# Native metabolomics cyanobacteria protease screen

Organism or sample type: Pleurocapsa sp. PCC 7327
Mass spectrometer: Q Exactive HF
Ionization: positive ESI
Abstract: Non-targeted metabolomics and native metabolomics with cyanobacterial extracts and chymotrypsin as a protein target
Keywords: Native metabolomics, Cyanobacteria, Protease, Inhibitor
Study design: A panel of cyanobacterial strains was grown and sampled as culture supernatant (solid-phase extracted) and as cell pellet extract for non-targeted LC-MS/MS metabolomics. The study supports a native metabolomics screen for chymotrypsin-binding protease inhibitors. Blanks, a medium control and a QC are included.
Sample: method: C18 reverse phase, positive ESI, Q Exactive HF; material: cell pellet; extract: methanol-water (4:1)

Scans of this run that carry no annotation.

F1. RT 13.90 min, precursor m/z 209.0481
strong (>30%): 209.0479 197.6529 188.6472 84.8660
medium (5-30%): 149.3847 114.8056

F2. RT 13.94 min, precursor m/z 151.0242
strong (>30%): 151.0251 128.0191 109.1014 109.0648 100.0247 95.0859 81.0707 67.0549

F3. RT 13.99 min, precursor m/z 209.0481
strong (>30%): 209.0482 120.8359

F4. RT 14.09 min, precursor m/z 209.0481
strong (>30%): 209.0471 203.9370 200.7371

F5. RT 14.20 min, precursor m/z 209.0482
strong (>30%): 209.0476 114.0360 53.9021

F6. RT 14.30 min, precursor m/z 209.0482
strong (>30%): 209.0472 181.1003 149.1326 145.0344 83.9885

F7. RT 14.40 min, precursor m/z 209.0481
strong (>30%): 209.0478 82.9083

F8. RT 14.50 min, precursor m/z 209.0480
strong (>30%): 209.0478 207.0331

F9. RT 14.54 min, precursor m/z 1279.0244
strong (>30%): 751.5330
medium (5-30%): 497.3085 495.2939
weak (<5%): 313.2742 311.2575 243.0847 187.8750 127.0389 101.0233 97.0286 95.0859 91.0393

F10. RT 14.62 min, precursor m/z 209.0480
strong (>30%): 209.0479
medium (5-30%): 118.9772 96.7130 76.5284 57.4541 51.3664

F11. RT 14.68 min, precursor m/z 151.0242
strong (>30%): 151.0244 147.1931 146.0285 137.8444 128.0197 123.1165 110.9177 109.1021 105.0695 100.0245 95.0859 81.0703 67.0547

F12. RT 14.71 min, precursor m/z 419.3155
strong (>30%): 149.0235 85.1017 71.0862 57.0706

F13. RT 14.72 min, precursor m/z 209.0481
strong (>30%): 209.0470 137.2691 114.5129 80.8414 73.1849 53.3928

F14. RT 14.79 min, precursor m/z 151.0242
strong (>30%): 151.0243 128.0196 109.1016 109.0656 100.0246 95.0859
medium (5-30%): 123.0800

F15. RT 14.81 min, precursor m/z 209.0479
strong (>30%): 209.0492 166.1848 139.8539

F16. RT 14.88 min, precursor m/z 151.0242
strong (>30%): 151.0244 138.1278 128.0194 122.1311 109.1007 109.0648 97.8874 95.0859 81.0702

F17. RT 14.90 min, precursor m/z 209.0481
strong (>30%): 209.0474 203.9388 75.0200 74.9205 70.0610

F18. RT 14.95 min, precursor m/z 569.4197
strong (>30%): 74.0971
medium (5-30%): 457.0552 303.3423 303.3100 240.8263 216.9755 57.0706
weak (<5%): 452.9662 289.3416 204.0779 76.9729

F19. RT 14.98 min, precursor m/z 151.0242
strong (>30%): 151.0240 128.0194 109.0648 105.0708 100.0242 81.0702

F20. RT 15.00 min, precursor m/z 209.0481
strong (>30%): 209.0467 126.9814 125.0577

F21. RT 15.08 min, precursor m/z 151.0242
strong (>30%): 151.0242 128.0189 123.0806 109.1018 109.0653 107.0857 105.0706 100.0243 95.0855 93.0707 81.0702
medium (5-30%): 103.9001

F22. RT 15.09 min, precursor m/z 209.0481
strong (>30%): 209.0476 151.9339

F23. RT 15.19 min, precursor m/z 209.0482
strong (>30%): 209.0479 180.8184

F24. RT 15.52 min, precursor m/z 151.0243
strong (>30%): 151.0242 128.0197 100.0245
medium (5-30%): 146.0309 109.9031 109.0654 105.0033

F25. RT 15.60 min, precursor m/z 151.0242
strong (>30%): 151.0248 148.9776 146.0296 131.9740 128.0193 123.0805 109.1015 109.0649 100.0247 95.0857 81.0703
medium (5-30%): 109.9036 83.8876 50.0082

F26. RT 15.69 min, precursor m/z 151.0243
strong (>30%): 151.0242 146.0294 133.1030 128.0196 109.9033 105.0029 100.0251 67.0549

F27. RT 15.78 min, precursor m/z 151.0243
strong (>30%): 151.0246 128.0200 117.9666 116.9670 109.0648 100.0246 95.0864 81.0704
medium (5-30%): 107.0862 71.0686

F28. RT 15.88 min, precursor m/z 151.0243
strong (>30%): 151.0238 128.0194 117.9657
medium (5-30%): 123.0807 109.9037 109.1013 81.9453

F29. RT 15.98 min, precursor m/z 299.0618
strong (>30%): 299.0619
medium (5-30%): 289.2617 285.0285 283.0312 268.9950 91.0582

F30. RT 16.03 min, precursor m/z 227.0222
strong (>30%): 227.0210
medium (5-30%): 210.9911 181.9215 69.0704 55.0547 54.0495

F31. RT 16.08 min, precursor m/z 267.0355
strong (>30%): 229.0020 91.0579 73.0475
medium (5-30%): 267.0352 265.0195 252.9833 251.0052 247.0127 240.9468 227.0229 225.0434 220.2711 211.0280
weak (<5%): 252.9548 248.9884 228.9774

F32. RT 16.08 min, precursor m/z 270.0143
strong (>30%): 224.2595 199.5267 166.5818 131.7120 98.1761 82.2446 78.6858 65.7242

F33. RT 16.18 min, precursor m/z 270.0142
strong (>30%): 265.7949 224.2627 195.4398 164.4585 60.2980

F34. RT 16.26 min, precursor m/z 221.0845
strong (>30%): 91.0579 73.0474
medium (5-30%): 221.0845
weak (<5%): 207.0326 111.0804 93.0372 75.0268

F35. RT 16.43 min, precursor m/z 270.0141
strong (>30%): 185.4801 80.5653 78.5706 70.6975 64.8857

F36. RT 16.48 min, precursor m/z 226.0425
strong (>30%): 226.0429
medium (5-30%): 127.9801 102.9611
weak (<5%): 134.0924

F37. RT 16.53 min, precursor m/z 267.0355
strong (>30%): 229.0017 91.0579 73.0474
medium (5-30%): 267.0352 265.0198 252.9827 251.0041 240.9467 227.0223 225.0429 220.2747 211.0269
weak (<5%): 254.9612 250.9673 248.9907 247.0107 243.0149 220.2531 210.9913 61.0110 59.0317

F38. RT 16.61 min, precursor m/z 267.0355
strong (>30%): 229.0020 91.0579 73.0474
medium (5-30%): 267.0350 265.0195 252.9837 250.9683 247.0113 227.0210 225.0429
weak (<5%): 251.0029 250.1513 248.9886 226.9995 223.0259 211.0277 61.0109

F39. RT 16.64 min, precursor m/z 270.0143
strong (>30%): 253.1026 224.2560 139.3525 109.3199 84.8076 52.6044 51.5741

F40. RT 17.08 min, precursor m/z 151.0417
strong (>30%): 151.0420 109.1010 109.0650 105.0703 95.0859 93.0544 81.0703 67.0550
medium (5-30%): 51.0387

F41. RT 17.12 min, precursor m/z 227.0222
strong (>30%): 223.7126 171.4904 113.7629 97.4790 83.6977

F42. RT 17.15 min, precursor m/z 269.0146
strong (>30%): 266.9958 254.9588 230.9968 93.0541 91.0578 73.0474
medium (5-30%): 254.9853 253.9515 192.9818 92.8592 75.0437 60.9114

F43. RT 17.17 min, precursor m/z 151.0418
strong (>30%): 151.0418 109.1017 109.0651 105.0702 95.0860 93.0704 91.0582 81.0704 75.0443 73.0474 67.0551
medium (5-30%): 75.0269

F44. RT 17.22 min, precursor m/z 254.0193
strong (>30%): 252.0065 230.0017 229.0011 91.0577 73.0472
medium (5-30%): 230.9811 226.0429 74.0468

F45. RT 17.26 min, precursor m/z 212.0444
strong (>30%): 212.0457 205.6548 161.5443 144.2848 141.7229 119.4952 82.6393 78.3147 76.3913

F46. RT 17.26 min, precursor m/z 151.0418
strong (>30%): 151.0418 109.1014 105.0702 95.0858 93.0546 81.0704 73.0474
medium (5-30%): 123.0809 109.0649 91.0578 77.0237 75.0439

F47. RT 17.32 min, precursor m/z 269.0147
strong (>30%): 266.9954 254.9567 230.9992 91.0578 75.0438 73.0475
medium (5-30%): 253.9525 253.0015 228.9980 227.0184 195.0971 93.0539 92.0569 74.0467

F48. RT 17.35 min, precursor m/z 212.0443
strong (>30%): 212.0451 169.0182 154.0382

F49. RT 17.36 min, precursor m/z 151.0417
strong (>30%): 151.0412 109.1018 109.0654 95.0859 93.0548 81.0705 75.0442 73.0472
medium (5-30%): 108.1491 105.0705 95.0336 91.0579 77.0237 75.0269 67.0550 57.0842

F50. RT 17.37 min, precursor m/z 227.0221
strong (>30%): 222.8338 71.0375 69.0705

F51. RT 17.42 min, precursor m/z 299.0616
strong (>30%): 285.0295 73.0471
medium (5-30%): 283.0480 268.9997 181.0545
